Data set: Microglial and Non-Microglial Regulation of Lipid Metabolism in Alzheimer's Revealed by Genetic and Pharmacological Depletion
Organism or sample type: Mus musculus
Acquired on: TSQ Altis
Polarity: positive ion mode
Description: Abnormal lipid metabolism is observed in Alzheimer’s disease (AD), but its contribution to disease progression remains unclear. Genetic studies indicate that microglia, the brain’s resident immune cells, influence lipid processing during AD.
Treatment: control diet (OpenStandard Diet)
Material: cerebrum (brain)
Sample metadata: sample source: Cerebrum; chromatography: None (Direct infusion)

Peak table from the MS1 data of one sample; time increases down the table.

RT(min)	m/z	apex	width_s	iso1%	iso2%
0.06	545.7	3.3e5	8	-	-
0.10	772.1	1.8e5	4	-	-
0.11	622.4	5.5e5	11	-	-
0.11	543.0	5.0e5	4	-	-
0.11	671.0	3.7e5	5	-	-
0.11	708.9	3.2e5	7	-	-
0.11	596.0	3.0e5	11	-	-
0.12	611.8	6.6e5	11	-	-
0.12	572.8	5.1e5	10	-	-
0.12	612.6	4.3e5	4	-	-
0.12	677.5	3.7e5	6	-	-
0.12	643.9	3.2e5	8	-	-
0.12	750.3	2.3e5	6	-	-
0.14	575.1	7.3e5	7	-	-
0.14	646.7	3.6e5	9	-	-
0.14	699.6	2.4e5	9	-	-
0.15	510.6	2.8e5	3	-	-
0.15	540.0	2.3e5	9	-	-
0.15	826.9	2.1e5	4	-	-
0.16	620.8	1.5e6	7	-	-
0.16	522.8	2.5e5	7	-	-
0.17	543.3	5.9e5	4	-	-
0.17	640.3	4.8e5	11	-	-
0.17	507.4	4.1e5	7	-	-
0.17	654.7	4.1e5	7	-	-
0.17	593.0	3.7e5	10	-	-
0.17	696.5	3.6e5	13	-	-
0.19	564.4	4.5e5	4	-	-
0.19	660.8	3.9e5	10	-	-
0.19	824.9	2.6e5	7	-	-
0.20	655.9	5.7e5	4	-	-
0.21	496.0	3.9e5	4	-	-
0.21	644.6	3.0e5	9	-	-
0.21	521.9	3.0e5	7	-	-
0.22	513.1	6.9e5	10	-	-
0.22	725.7	2.0e5	4	-	-
0.23	718.7	2.7e5	8	-	-
0.25	677.8	2.4e5	10	-	-
